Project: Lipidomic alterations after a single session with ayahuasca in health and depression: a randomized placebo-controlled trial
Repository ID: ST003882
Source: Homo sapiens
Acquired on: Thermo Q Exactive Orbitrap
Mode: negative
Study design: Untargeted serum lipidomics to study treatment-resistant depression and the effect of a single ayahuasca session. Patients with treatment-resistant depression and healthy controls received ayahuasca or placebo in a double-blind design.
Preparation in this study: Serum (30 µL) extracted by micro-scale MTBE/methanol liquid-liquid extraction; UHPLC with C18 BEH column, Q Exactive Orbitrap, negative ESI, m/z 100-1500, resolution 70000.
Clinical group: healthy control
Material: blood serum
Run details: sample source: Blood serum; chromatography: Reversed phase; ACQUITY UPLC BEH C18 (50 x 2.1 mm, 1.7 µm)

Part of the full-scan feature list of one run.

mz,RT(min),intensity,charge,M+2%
325.2007,12.91,1.7e5,-,-
286.9691,12.91,1.7e5,-,-
284.9906,12.91,1.5e5,-,-
355.1119,12.91,1.4e5,-,-
260.9464,12.93,2.9e5,-,-
407.1477,12.93,1.9e5,-,-
443.2285,12.93,1.6e5,-,-
365.1374,12.94,4.0e5,-,-
108.9965,12.94,3.5e5,-,-
395.1839,12.94,2.9e5,-,-
293.0801,12.94,2.8e5,-,-
339.1215,12.94,1.9e5,-,-
152.9366,12.94,1.8e5,-,-
329.1971,12.94,1.7e5,-,-
391.1531,12.94,1.6e5,-,-
467.3125,12.95,3.2e5,-,-
211.9533,12.95,2.2e5,-,-
363.1218,12.95,2.0e5,-,-
230.9148,12.95,2.0e5,-,-
186.0312,12.95,1.7e5,-,-
453.2265,12.95,1.6e5,-,-
420.1875,12.95,1.5e5,-,-
433.2444,12.95,1.3e5,-,-
197.1184,12.95,1.3e5,-,-
381.1686,12.96,2.5e5,-,-
321.1113,12.96,2.4e5,-,-
323.1266,12.96,2.4e5,-,-
335.2361,12.96,2.0e5,-,-
287.9944,12.96,1.9e5,-,-
411.1628,12.96,1.6e5,-,-
351.1218,12.97,3.5e5,-,-
206.9746,12.97,2.4e5,-,-
511.3303,12.97,2.1e5,-,-
408.1509,12.97,1.8e5,-,-
144.1110,12.97,1.5e5,-,-
325.1423,12.99,2.5e5,-,-
424.1798,12.99,2.1e5,-,-
180.0667,12.99,1.7e5,-,-
179.9556,12.99,1.6e5,-,-
487.2541,12.99,1.4e5,-,-
337.1425,13.00,2.8e5,-,-
200.9047,13.00,2.1e5,-,-
397.1998,13.00,2.0e5,-,-
425.1585,13.00,1.7e5,-,-
549.5250,13.00,1.3e5,-,-
410.1630,13.01,3.7e5,-,-
383.1437,13.01,3.0e5,-,-
309.1112,13.01,3.0e5,-,-
325.1060,13.01,2.7e5,-,-
356.1716,13.01,1.8e5,-,-
208.0156,13.01,1.7e5,-,-
371.2442,13.01,1.6e5,-,-
395.1477,13.01,1.6e5,-,-
198.9077,13.02,5.1e5,-,-
341.1372,13.02,3.8e5,-,-
222.9521,13.02,3.6e5,-,-
197.9302,13.02,3.2e5,-,-
146.8668,13.02,2.1e5,-,-
367.1343,13.02,1.9e5,-,-
293.1164,13.02,1.8e5,-,-
182.9886,13.02,1.5e5,-,-
375.2389,13.02,1.4e5,-,-
409.1636,13.04,3.5e5,-,-
173.8857,13.04,2.8e5,-,-
155.9112,13.04,2.3e5,-,-
473.2388,13.04,1.5e5,-,-
525.2472,13.04,1.5e5,-,-
437.1951,13.05,2.3e5,-,-
295.1315,13.05,2.2e5,-,-
387.1661,13.05,1.9e5,-,-
367.2616,13.05,1.9e5,-,-
485.3067,13.06,4.0e5,-,-
171.0664,13.07,2.9e5,-,-
182.9500,13.07,2.1e5,-,-
259.0824,13.07,2.1e5,-,-
144.8697,13.07,2.1e5,-,-
204.9938,13.08,4.9e5,-,-
173.0042,13.08,4.0e5,-,-
323.0213,13.08,2.7e5,-,-
333.1921,13.08,2.2e5,-,-
385.1875,13.08,1.9e5,-,-
508.2389,13.08,1.8e5,-,-
561.3263,13.08,1.7e5,-,-
264.1607,13.08,1.7e5,-,-
385.2597,13.08,1.5e5,-,-
515.3001,13.10,4.8e5,-,-
618.2985,13.10,4.3e5,-,-
593.2770,13.10,2.5e5,-,-
168.0302,13.10,1.7e5,-,-
130.9922,13.11,2.6e5,-,-
429.2132,13.11,2.5e5,-,-
291.1453,13.11,2.1e5,-,-
509.2525,13.11,1.6e5,-,-
206.9945,13.11,1.6e5,-,-
369.1278,13.12,2.6e5,-,-
425.0534,13.12,2.4e5,-,-
343.2125,13.12,1.7e5,-,-
470.2796,13.13,4.2e5,-,-
489.2479,13.13,3.1e5,-,-
766.5387,13.13,2.3e5,-,-
491.2461,13.13,2.1e5,-,-
355.2856,13.13,2.0e5,-,-
275.1140,13.13,1.5e5,-,-
126.0925,13.13,1.5e5,-,-
484.3126,13.14,3.8e5,-,-
541.3232,13.14,3.4e5,-,-
116.9286,13.14,3.3e5,-,-
139.0765,13.14,2.1e5,-,-
531.2831,13.14,2.1e5,-,-
417.2496,13.14,2.1e5,-,-
145.0870,13.14,2.0e5,-,-
166.0874,13.14,1.9e5,-,-
343.1402,13.14,1.9e5,-,-
149.0096,13.14,1.8e5,-,-
380.0327,13.16,4.8e5,-,-
591.2799,13.16,4.4e5,-,-
141.0111,13.16,3.7e5,-,-
209.0672,13.16,3.4e5,-,-
414.9234,13.16,3.2e5,-,-
225.9946,13.16,2.9e5,-,-
112.0768,13.16,2.6e5,-,-
200.1738,13.16,2.1e5,-,-
183.1027,13.16,1.9e5,-,-
159.9756,13.16,1.8e5,-,-
457.2808,13.16,1.6e5,-,-
305.1759,13.17,2.9e5,-,-
277.9363,13.17,2.5e5,-,-
317.1243,13.17,2.4e5,-,-
401.1816,13.17,2.2e5,-,-
141.0533,13.17,1.9e5,-,-
327.1065,13.17,1.7e5,-,-
255.0878,13.18,2.6e5,-,-
403.2338,13.18,2.6e5,-,-
443.0455,13.18,2.3e5,-,-
250.9173,13.18,2.3e5,-,-
429.2495,13.18,2.3e5,-,-
117.0558,13.18,2.2e5,-,-
247.1187,13.18,2.2e5,-,-
687.5729,13.18,2.0e5,-,-
332.9204,13.19,3.4e5,-,-
365.9564,13.19,2.7e5,-,-
361.2234,13.19,2.5e5,-,-
125.0431,13.20,3.7e5,-,-
444.9848,13.20,3.2e5,-,-
519.2405,13.20,2.3e5,-,-
503.2867,13.20,2.2e5,-,-
355.1762,13.20,1.8e5,-,-
250.9815,13.22,2.8e5,-,-
441.9426,13.22,2.6e5,-,-
194.9886,13.22,2.4e5,-,-
937.8967,13.22,1.9e5,-,-
496.9266,13.22,1.8e5,-,-
141.0114,13.23,5.2e5,-,-
100.9336,13.23,2.8e5,-,-
561.3261,13.23,2.1e5,-,-
479.3231,13.23,2.0e5,-,-
300.0807,13.24,4.6e5,-,-
338.9372,13.24,3.9e5,-,-
198.9756,13.24,3.6e5,-,-
602.9740,13.24,3.5e5,-,-
359.9394,13.24,3.3e5,-,-
307.9977,13.24,2.7e5,-,-
141.0618,13.24,2.4e5,-,-
416.9204,13.24,2.3e5,-,-
808.5025,13.24,2.3e5,-,-
241.0567,13.24,2.3e5,-,-
437.0273,13.24,2.2e5,-,-
824.5427,13.25,4.8e5,1,-
141.0215,13.25,4.6e5,-,-
615.3241,13.25,4.4e5,-,-
440.9651,13.25,3.6e5,-,-
390.0006,13.25,3.5e5,-,-
551.0326,13.25,2.9e5,-,-
914.5504,13.25,2.4e5,-,-
183.1026,13.25,2.3e5,-,-
473.2774,13.25,2.3e5,-,-
445.2575,13.25,2.1e5,-,-
900.5281,13.25,2.1e5,-,-
285.1710,13.25,1.9e5,-,-
391.1979,13.25,1.7e5,-,-
379.1980,13.25,1.5e5,-,-
376.1961,13.25,1.5e5,-,-
493.3387,13.27,4.7e5,-,-
539.3449,13.27,3.9e5,-,-
547.9901,13.27,3.5e5,-,-
301.0776,13.27,3.2e5,-,-
187.0612,13.27,3.1e5,-,-
203.0092,13.27,2.9e5,-,-
543.2843,13.27,2.6e5,-,-
375.2388,13.27,2.6e5,-,-
551.3441,13.27,2.3e5,-,-
122.0611,13.27,2.3e5,-,-
220.9810,13.27,1.9e5,-,-
239.0537,13.28,4.4e5,-,-
318.9954,13.28,3.5e5,-,-
207.0663,13.28,2.8e5,-,-
547.3112,13.28,2.6e5,-,-
794.5466,13.28,2.4e5,-,-
431.0297,13.28,2.3e5,-,-
257.0521,13.28,2.2e5,-,-
359.0842,13.28,1.8e5,-,-
684.9767,13.28,1.5e5,-,-
287.0447,13.29,5.0e5,-,-
900.5947,13.29,3.9e5,-,-
389.0766,13.29,3.5e5,-,-
364.9788,13.29,2.7e5,-,-
449.0978,13.29,2.5e5,-,-
376.9541,13.29,2.1e5,-,-
820.5980,13.29,1.9e5,-,-
296.0655,13.29,1.9e5,-,-
389.2185,13.29,1.7e5,-,-
169.0507,13.30,3.3e5,-,-
709.0211,13.30,2.4e5,-,-
251.0538,13.30,2.3e5,-,-
315.0399,13.30,2.2e5,-,-
156.0013,13.30,1.5e5,-,-
908.5338,13.31,3.2e5,-,-
776.6155,13.31,3.2e5,-,-
328.8846,13.31,2.3e5,-,-
345.2283,13.31,2.1e5,-,-
413.2192,13.31,1.8e5,-,-
261.1344,13.31,1.5e5,-,-
254.9611,13.32,3.9e5,-,-
286.0032,13.32,2.3e5,-,-
418.9688,13.32,2.0e5,-,-
153.0921,13.32,1.6e5,-,-
178.9783,13.34,4.6e5,-,-
373.0105,13.34,4.3e5,-,-
178.9430,13.34,4.0e5,-,-
258.9843,13.34,3.9e5,-,-
208.9348,13.34,3.4e5,-,-
383.0142,13.34,3.3e5,-,-
342.9490,13.34,3.2e5,-,-
224.0234,13.34,2.9e5,-,-
613.0025,13.34,2.7e5,-,-
125.0608,13.34,2.2e5,-,-
241.1810,13.34,1.7e5,-,-
529.0382,13.34,1.7e5,-,-
291.0077,13.35,4.9e5,-,-
452.2942,13.35,4.4e5,-,-
213.0769,13.35,3.5e5,-,-
209.0043,13.35,3.5e5,-,-
199.0613,13.35,2.8e5,-,-
183.0329,13.35,2.7e5,-,-
196.9515,13.35,2.4e5,-,-
506.9552,13.35,2.2e5,-,-
358.9462,13.35,2.2e5,-,-
131.0713,13.35,2.1e5,-,-
320.9973,13.35,1.8e5,-,-
257.2123,13.35,1.5e5,-,-
541.9731,13.36,4.4e5,-,-
237.9927,13.36,4.3e5,-,-
412.9504,13.36,3.2e5,-,-
416.9741,13.36,3.1e5,-,-
206.9805,13.36,2.9e5,-,-
483.0011,13.36,2.8e5,-,-
459.2603,13.36,2.6e5,-,-
303.0398,13.36,2.2e5,-,-
205.9620,13.36,2.2e5,-,-
271.1915,13.36,2.1e5,-,-
210.9319,13.36,2.1e5,-,-
232.9789,13.36,2.1e5,-,-
412.8962,13.36,2.0e5,-,-
238.9896,13.37,4.9e5,-,-
868.6068,13.37,3.4e5,-,-
424.9522,13.37,3.2e5,-,-
129.9758,13.37,3.2e5,-,-
541.0018,13.37,2.8e5,-,-
678.9576,13.37,2.4e5,-,-
785.0074,13.37,2.1e5,-,-
422.9906,13.37,1.8e5,-,-
622.0047,13.38,4.5e5,-,-
498.9661,13.38,3.0e5,-,-
188.9719,13.38,2.7e5,-,-
386.9828,13.38,2.6e5,-,-
523.3313,13.38,2.3e5,-,-
260.9815,13.38,2.2e5,-,-
256.9460,13.38,1.9e5,-,-
352.9779,13.38,1.8e5,-,-
149.0095,13.38,1.7e5,-,-
510.9667,13.38,1.6e5,-,-
330.9469,13.38,1.4e5,-,-
688.9885,13.40,3.5e5,-,-
264.1607,13.40,3.3e5,-,-
552.9706,13.40,3.1e5,-,-
351.0160,13.40,2.9e5,-,-
592.9208,13.40,2.9e5,-,-
198.1135,13.40,2.8e5,-,-
255.9489,13.40,2.4e5,-,-
462.9690,13.40,2.2e5,-,-
634.9734,13.40,1.7e5,-,-
434.9322,13.41,4.8e5,-,-
270.9262,13.41,4.7e5,-,-
754.9376,13.41,4.5e5,-,-
682.9720,13.41,3.9e5,-,-
309.0319,13.41,3.8e5,-,-
692.9979,13.41,2.3e5,-,-
141.0243,13.41,2.0e5,-,-
672.9348,13.42,5.1e5,-,-
428.9152,13.42,4.9e5,-,-
434.9480,13.42,4.3e5,-,-
610.9952,13.42,4.2e5,-,-
558.9883,13.42,4.2e5,-,-
596.9572,13.42,4.1e5,-,-
427.0023,13.42,4.0e5,-,-
361.9896,13.42,3.8e5,-,-
193.9619,13.42,3.7e5,-,-
509.0054,13.42,3.3e5,-,-
204.0264,13.42,3.1e5,-,-
580.9697,13.42,2.8e5,-,-
525.0189,13.42,1.9e5,-,-
836.9415,13.42,1.5e5,-,-
448.0370,13.42,1.3e5,-,-
605.0243,13.43,4.5e5,-,-
518.9658,13.43,4.1e5,-,-
650.9514,13.43,3.5e5,-,-
519.0313,13.43,3.5e5,-,-
832.9113,13.43,3.3e5,-,-
516.9512,13.43,2.9e5,-,-
750.9093,13.43,2.8e5,-,-
189.9796,13.43,2.7e5,-,-
748.9202,13.43,2.6e5,-,-
301.0023,13.43,2.6e5,-,-
473.2390,13.43,2.0e5,-,-
352.9182,13.43,1.7e5,-,-
141.0117,13.45,4.4e5,-,-
336.9664,13.45,3.8e5,-,-
385.0021,13.45,3.4e5,-,-
189.0073,13.45,2.8e5,-,-
508.2400,13.45,2.2e5,-,-
403.2338,13.45,1.8e5,-,-
656.9556,13.46,4.8e5,-,-
697.9907,13.46,4.2e5,-,-
814.9443,13.46,3.3e5,-,-
492.9599,13.46,3.3e5,-,-
732.9441,13.46,3.0e5,-,-
535.9566,13.46,2.7e5,-,-
764.9750,13.46,2.6e5,-,-
763.0130,13.46,2.5e5,-,-
502.0282,13.46,2.5e5,-,-
445.2442,13.46,2.4e5,-,-
188.0104,13.46,1.9e5,-,-
734.9349,13.46,1.7e5,-,-
192.9951,13.46,1.6e5,-,-
443.0152,13.47,4.5e5,-,-
554.9719,13.47,4.3e5,-,-
216.9851,13.47,3.0e5,-,-
365.1372,13.47,2.9e5,-,-
542.9919,13.47,2.9e5,-,-
276.9316,13.47,2.8e5,-,-
738.9589,13.47,2.7e5,-,-
572.9443,13.47,1.3e5,-,-
224.9928,13.48,4.6e5,-,-
618.9776,13.48,4.3e5,-,-
194.9280,13.48,2.6e5,-,-
467.2050,13.48,2.4e5,-,-
425.0401,13.48,2.4e5,-,-
353.1372,13.48,1.9e5,-,-
482.2248,13.48,1.6e5,-,-
472.9696,13.50,4.5e5,-,-
174.9924,13.50,4.5e5,-,-
314.9802,13.50,4.4e5,-,-
459.0011,13.50,4.2e5,-,-
830.9219,13.50,3.8e5,-,-
590.9390,13.50,3.0e5,-,-
502.9887,13.50,2.7e5,-,-
636.9748,13.50,2.7e5,-,-
758.9581,13.50,1.7e5,-,-
508.9373,13.50,1.7e5,-,-
188.0051,13.50,1.5e5,-,-
203.9827,13.51,5.0e5,-,-
756.9961,13.51,4.9e5,-,-
536.9743,13.51,3.4e5,-,-
157.0356,13.51,2.6e5,-,-
423.1794,13.51,1.9e5,-,-
257.0518,13.52,2.4e5,-,-
630.9582,13.52,1.8e5,-,-
554.2816,13.52,1.8e5,-,-
459.2603,13.52,1.7e5,-,-
538.2868,13.52,1.6e5,-,-
171.0201,13.52,1.4e5,-,-
424.1823,13.52,1.1e5,-,-
219.9991,13.53,3.3e5,-,-
421.0511,13.53,2.1e5,-,-
543.2832,13.53,1.5e5,-,-
283.1916,13.53,1.3e5,-,-
674.9931,13.54,5.2e5,1,-
433.2082,13.54,2.5e5,-,-
239.1289,13.54,2.2e5,-,-
359.2076,13.54,2.0e5,-,-
379.9885,13.54,1.9e5,-,-
173.0042,13.54,1.3e5,-,-
197.1183,13.54,1.1e5,-,-
221.9994,13.56,3.4e5,-,-
113.0609,13.56,1.7e5,-,-
163.0401,13.56,1.3e5,-,-
503.2863,13.56,1.3e5,-,-
509.2524,13.57,2.6e5,-,-
409.1636,13.57,2.5e5,-,-
494.2244,13.57,2.4e5,-,-
